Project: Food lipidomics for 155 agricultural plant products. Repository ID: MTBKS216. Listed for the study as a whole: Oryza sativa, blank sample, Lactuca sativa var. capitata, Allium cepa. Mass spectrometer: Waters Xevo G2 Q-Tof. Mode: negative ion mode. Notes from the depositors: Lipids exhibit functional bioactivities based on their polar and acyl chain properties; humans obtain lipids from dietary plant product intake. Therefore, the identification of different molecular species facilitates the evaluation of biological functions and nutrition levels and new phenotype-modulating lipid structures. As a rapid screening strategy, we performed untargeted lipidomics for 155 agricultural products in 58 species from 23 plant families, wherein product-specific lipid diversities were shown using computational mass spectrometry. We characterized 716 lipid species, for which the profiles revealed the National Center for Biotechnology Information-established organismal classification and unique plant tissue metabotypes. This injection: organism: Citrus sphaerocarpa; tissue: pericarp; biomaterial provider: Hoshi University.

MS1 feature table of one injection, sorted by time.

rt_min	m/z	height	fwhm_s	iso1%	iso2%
0.55	320.714	2.5e2	3	-	-
0.55	502.224	1.4e2	3	-	-
0.55	216.112	2.9e2	2	-	-
0.55	221.900	1.6e2	2	-	-
0.56	311.133	4.3e2	2	-	-
0.56	322.710	3.6e2	2	-	-
0.56	142.884	1.4e2	2	-	-
0.57	313.064	3.4e2	4	-	-
0.58	225.954	2.4e2	1	-	-
0.58	259.095	2.1e2	2	-	-
0.58	385.074	4.1e2	4	-	-
0.59	173.013	2.0e2	3	-	-
0.59	324.714	1.4e2	2	-	-
0.59	173.008	5.7e2	2	-	-
0.59	320.715	4.1e2	2	-	-
0.60	337.058	2.4e2	3	-	-
0.60	129.021	4.5e2	4	-	-
0.60	501.226	2.4e2	2	-	-
0.60	116.004	1.6e2	3	-	-
0.61	389.950	2.8e2	6	-	-
0.61	130.041	1.4e2	3	-	-
0.61	158.977	2.5e2	3	-	-
0.61	99.924	1.3e2	3	-	-
0.61	275.016	1.4e2	2	-	-
0.61	227.941	1.4e2	2	-	-
0.62	501.209	1.4e2	2	-	-
0.63	107.024	2.1e2	3	-	-
0.63	177.911	1.8e2	2	-	-
0.64	148.049	1.3e2	2	-	-
0.64	134.036	2.3e2	2	-	-
0.65	123.058	2.1e2	4	-	-
0.65	100.934	4.9e2	2	-	-
0.65	191.060	1.8e2	4	-	-
0.65	337.063	2.2e2	3	-	-
0.66	281.904	1.6e2	2	-	-
0.68	109.039	5.1e2	3	-	-
0.68	158.973	2.6e2	6	-	-
0.68	147.935	1.5e2	2	-	-
0.69	173.009	4.9e2	2	-	-
0.69	177.911	3.7e2	3	-	-
0.69	293.180	3.2e2	3	-	-
0.69	192.027	3.0e2	2	-	-
0.69	199.944	2.3e2	3	-	-
0.70	144.880	3.2e2	1	-	-
0.70	143.951	2.4e2	3	-	-
0.71	293.175	3.9e2	4	-	-
0.71	322.711	3.3e2	4	-	-
0.71	320.716	3.2e2	2	-	-
0.71	279.907	2.3e2	4	-	-
0.71	331.947	3.5e2	3	-	-
0.72	385.079	3.3e2	5	-	-
0.73	109.041	5.0e2	5	-	-
0.73	192.023	3.7e2	2	-	-
0.73	123.056	2.3e2	2	-	-
0.74	137.010	1.6e2	2	-	-
0.74	199.947	2.5e2	2	-	-
0.74	337.058	1.7e2	2	-	-
0.75	144.884	2.8e2	2	-	-
0.75	324.713	2.6e2	2	-	-
0.75	155.950	1.8e2	2	-	-
0.75	130.041	1.7e2	2	-	-
0.77	357.170	2.9e2	1	-	-
0.77	191.062	2.1e2	2	-	-
0.77	109.038	4.9e2	2	-	-
0.77	173.007	4.1e2	2	-	-
0.78	147.938	1.6e2	2	-	-
0.78	132.871	1.5e2	2	-	-
0.79	355.068	4.2e2	2	-	-
0.79	107.025	1.9e2	3	-	-
0.80	331.951	3.9e2	2	-	-
0.80	192.020	2.7e2	2	-	-
0.80	279.906	2.3e2	5	-	-
0.80	274.944	2.0e2	1	-	-
0.80	219.847	1.4e2	2	-	-
0.80	100.933	4.8e2	6	-	-
0.80	184.949	3.1e2	2	-	-
0.80	187.941	2.0e2	4	-	-
0.81	147.934	2.4e2	1	-	-
0.82	320.721	3.7e2	2	-	-
0.82	142.881	1.7e2	1	-	-
0.82	389.962	3.1e2	3	-	-
0.83	183.945	2.9e2	3	-	-
0.83	100.927	2.1e2	2	-	-
0.84	322.718	3.7e2	2	-	-
0.84	435.961	1.8e2	2	-	-
0.84	177.914	2.4e2	3	-	-
0.85	173.010	3.8e2	2	-	-
0.86	322.714	4.6e2	2	-	-
0.86	192.026	2.2e2	1	-	-
0.86	155.951	2.2e2	2	-	-
0.87	107.026	2.2e2	3	-	-
0.88	322.710	3.0e2	2	-	-
0.88	324.715	1.6e2	3	-	-
0.90	221.901	3.5e2	3	-	-
0.90	169.874	1.8e2	3	-	-
0.91	155.951	2.7e2	4	-	-
0.91	355.069	2.0e2	3	-	-
0.92	192.025	3.5e2	3	-	-
0.92	109.040	4.6e2	4	-	-
0.92	121.038	1.3e2	2	-	-
